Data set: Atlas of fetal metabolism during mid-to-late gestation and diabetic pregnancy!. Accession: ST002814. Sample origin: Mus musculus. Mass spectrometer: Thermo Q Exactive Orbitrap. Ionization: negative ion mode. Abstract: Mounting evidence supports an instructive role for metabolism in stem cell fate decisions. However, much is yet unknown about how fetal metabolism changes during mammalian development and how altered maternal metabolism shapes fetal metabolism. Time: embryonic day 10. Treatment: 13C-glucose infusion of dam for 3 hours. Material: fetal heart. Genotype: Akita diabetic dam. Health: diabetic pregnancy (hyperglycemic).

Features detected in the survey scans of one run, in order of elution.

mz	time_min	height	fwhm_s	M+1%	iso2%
174.954	6.09	3.7e4	52	-	-
411.090	6.09	3.0e4	39	-	-
405.104	6.09	2.8e4	13	-	-
305.011	6.09	2.0e4	19	-	-
226.072	6.09	1.9e4	26	-	-
206.066	6.09	1.9e4	23	-	-
110.035	6.09	1.8e4	16	-	-
308.013	6.09	1.7e4	13	-	-
256.049	6.09	1.7e4	23	-	-
386.182	6.09	1.5e4	22	-	-
128.009	6.14	3.0e5	29	-	-
354.032	6.14	2.4e5	19	14	-
132.029	6.14	1.9e5	42	-	-
215.092	6.14	9.9e4	35	-	-
212.023	6.14	9.7e4	26	-	-
131.045	6.14	7.1e4	26	-	-
88.039	6.14	7.1e4	29	-	-
302.017	6.14	5.7e4	23	-	-
224.040	6.14	4.8e4	20	-	-
205.082	6.14	4.4e4	26	-	-
399.096	6.14	2.8e4	13	-	-
244.119	6.14	2.1e4	77	-	-
163.039	6.14	1.9e4	29	-	-
310.130	6.14	1.8e4	39	-	-
276.054	6.14	1.7e4	16	-	-
404.113	6.14	1.7e4	16	-	-
263.077	6.14	1.6e4	29	-	-
160.060	6.14	1.6e4	26	-	-
195.015	6.14	1.5e4	19	-	-
118.903	6.14	1.3e4	23	-	-
341.172	6.20	2.9e5	20	20	-
363.154	6.20	8.6e4	23	22	-
185.081	6.20	8.2e4	29	-	-
184.967	6.20	7.0e4	90	-	-
145.061	6.20	5.1e4	29	-	-
118.050	6.20	4.8e4	48	-	-
343.063	6.20	3.8e4	48	-	-
162.040	6.20	3.7e4	39	-	-
339.192	6.20	3.5e4	17	-	-
552.259	6.20	3.2e4	20	-	-
162.022	6.20	3.1e4	20	-	-
184.969	6.20	2.8e4	55	-	-
304.080	6.20	2.7e4	16	-	-
154.013	6.20	2.6e4	36	-	-
243.087	6.20	2.5e4	198	-	-
295.084	6.20	2.5e4	13	-	-
326.062	6.20	2.5e4	20	-	-
544.227	6.20	2.4e4	13	-	-
247.082	6.20	2.3e4	61	-	-
163.014	6.20	2.1e4	29	-	-
141.066	6.20	1.9e4	20	-	-
238.070	6.20	1.9e4	20	-	-
263.114	6.20	1.7e4	32	-	-
141.091	6.20	1.7e4	65	-	-
270.065	6.20	1.6e4	16	-	-
574.241	6.20	1.5e4	16	-	-
170.020	6.20	1.5e4	19	-	-
252.109	6.25	2.0e5	23	10	-
229.048	6.25	1.3e5	26	-	-
155.020	6.25	1.2e5	26	-	-
264.090	6.25	7.6e4	20	-	-
336.060	6.25	7.0e4	26	-	-
157.013	6.25	4.8e4	26	-	-
290.068	6.25	4.7e4	29	-	-
502.277	6.25	4.7e4	16	-	-
277.086	6.25	4.6e4	26	-	-
167.012	6.25	3.9e4	26	-	-
159.076	6.25	3.0e4	20	-	-
524.259	6.25	2.8e4	13	-	-
193.071	6.25	2.6e4	29	-	-
174.076	6.25	2.5e4	78	-	-
199.108	6.25	1.9e4	16	-	-
361.055	6.25	1.9e4	23	-	-
121.043	6.25	1.8e4	58	-	-
242.114	6.25	1.7e4	20	-	-
176.056	6.25	1.7e4	16	-	-
113.060	6.25	1.7e4	58	-	-
175.024	6.25	1.6e4	16	-	-
141.016	6.31	1.6e5	29	-	-
76.969	6.31	1.4e5	511	-	-
220.119	6.31	1.4e5	26	-	-
262.130	6.31	1.1e5	19	-	-
73.028	6.31	1.1e5	29	-	-
327.159	6.31	1.1e5	29	-	-
185.006	6.31	1.0e5	29	-	-
417.152	6.31	9.3e4	19	22	-
158.118	6.31	9.0e4	26	-	-
99.044	6.31	7.4e4	26	-	-
203.103	6.31	7.3e4	23	-	-
160.097	6.31	6.5e4	26	-	-
205.071	6.31	6.2e4	29	-	-
225.038	6.31	6.2e4	23	-	-
383.203	6.31	5.3e4	19	-	-
146.081	6.31	4.6e4	33	-	-
83.013	6.31	4.2e4	26	-	-
348.087	6.31	4.1e4	23	-	-
323.098	6.31	3.5e4	26	-	-
201.087	6.31	3.4e4	26	-	-
206.103	6.31	3.0e4	23	-	-
178.108	6.31	2.9e4	23	-	-
544.308	6.31	2.9e4	13	-	-
241.094	6.31	2.9e4	23	-	-
254.089	6.31	2.8e4	23	-	-
169.050	6.31	2.5e4	26	-	-
97.026	6.31	2.4e4	23	-	-
95.004	6.31	1.9e4	26	-	-
381.224	6.31	1.8e4	16	-	-
94.976	6.31	1.7e4	68	-	-
304.102	6.31	1.7e4	23	-	-
139.042	6.36	2.9e5	26	-	-
155.993	6.36	1.5e5	42	-	-
138.039	6.36	1.4e5	26	-	-
182.936	6.36	1.4e5	36	-	-
135.011	6.36	9.2e4	20	-	-
137.035	6.36	8.2e4	26	-	-
299.073	6.36	7.9e4	26	-	-
159.065	6.36	6.8e4	33	-	-
360.130	6.36	4.7e4	16	-	-
406.183	6.36	3.7e4	20	-	-
204.087	6.36	3.2e4	33	-	-
308.116	6.36	2.5e4	16	-	-
114.019	6.36	2.4e4	116	-	-
216.087	6.36	2.0e4	58	-	-
246.981	6.36	1.7e4	20	-	-
174.991	6.36	1.7e4	16	-	-
72.992	6.36	1.4e4	68	-	-
155.034	6.36	1.2e4	16	-	-
164.038	6.42	2.7e5	23	-	-
236.077	6.42	2.1e5	26	9	-
203.092	6.42	1.2e5	23	-	-
113.023	6.42	9.7e4	26	-	-
401.123	6.42	6.9e4	16	-	-
410.178	6.42	6.2e4	13	-	-
243.027	6.42	5.7e4	20	-	-
344.102	6.42	5.2e4	13	-	-
159.040	6.42	4.9e4	23	-	-
224.999	6.42	4.6e4	29	-	-
338.004	6.42	4.4e4	20	-	-
242.051	6.42	3.8e4	16	-	-
353.156	6.42	3.8e4	13	-	-
349.161	6.42	3.5e4	16	-	-
347.058	6.42	3.5e4	16	-	-
211.039	6.42	3.3e4	26	-	-
224.056	6.42	3.1e4	29	-	-
94.969	6.42	2.9e4	55	-	-
198.076	6.42	2.5e4	36	-	-
204.030	6.42	2.4e4	78	-	-
282.034	6.42	2.3e4	13	-	-
130.013	6.42	2.0e4	16	-	-
420.026	6.42	1.9e4	19	-	-
237.134	6.42	1.4e4	58	-	-
362.103	6.47	3.4e5	23	14	-
372.115	6.47	3.3e5	23	14	-
111.019	6.47	1.5e5	26	-	-
245.114	6.47	1.1e5	36	-	-
283.030	6.47	8.3e4	26	-	-
361.007	6.47	8.3e4	23	-	-
184.989	6.47	4.0e4	68	-	-
370.099	6.47	3.8e4	16	-	-
383.114	6.47	3.5e4	16	-	-
218.067	6.47	3.1e4	20	-	-
195.074	6.47	2.7e4	13	-	-
253.093	6.47	2.1e4	16	-	-
182.947	6.47	2.1e4	45	-	-
207.050	6.47	2.1e4	58	-	-
360.011	6.47	2.0e4	13	-	-
94.983	6.47	1.9e4	39	-	-
328.925	6.47	1.7e4	45	-	-
252.066	6.47	1.6e4	13	-	-
122.024	6.47	1.4e4	19	-	-
315.093	6.52	2.3e5	23	18	-
102.055	6.52	2.2e5	29	-	-
190.014	6.52	1.9e5	23	-	-
182.991	6.52	1.2e5	42	-	-
400.109	6.52	7.6e4	16	-	-
343.088	6.52	5.8e4	16	-	-
333.995	6.52	4.0e4	42	-	-
88.003	6.52	3.9e4	32	-	-
156.942	6.52	2.9e4	29	-	-
153.016	6.52	2.9e4	16	-	-
313.078	6.52	2.8e4	13	-	-
384.084	6.52	2.7e4	13	-	-
296.135	6.52	2.0e4	23	-	-
74.993	6.52	1.8e4	71	-	-
138.986	6.52	1.5e4	23	-	-
308.995	6.58	2.7e5	23	11	-
323.079	6.58	1.6e5	29	15	-
334.991	6.58	1.5e5	45	12	46
157.011	6.58	5.9e4	13	-	-
386.972	6.58	3.5e4	13	-	-
86.023	6.58	2.0e4	123	-	-
134.960	6.58	1.8e4	55	-	-
87.019	6.58	1.7e4	13	-	-
362.987	6.58	1.5e4	13	-	-
191.055	6.63	1.2e5	32	-	-
346.117	6.63	5.8e4	13	-	-
293.049	6.63	4.7e4	13	-	-
207.029	6.63	4.4e4	26	-	-
322.082	6.63	4.0e4	26	-	-
303.058	6.63	3.9e4	13	-	-
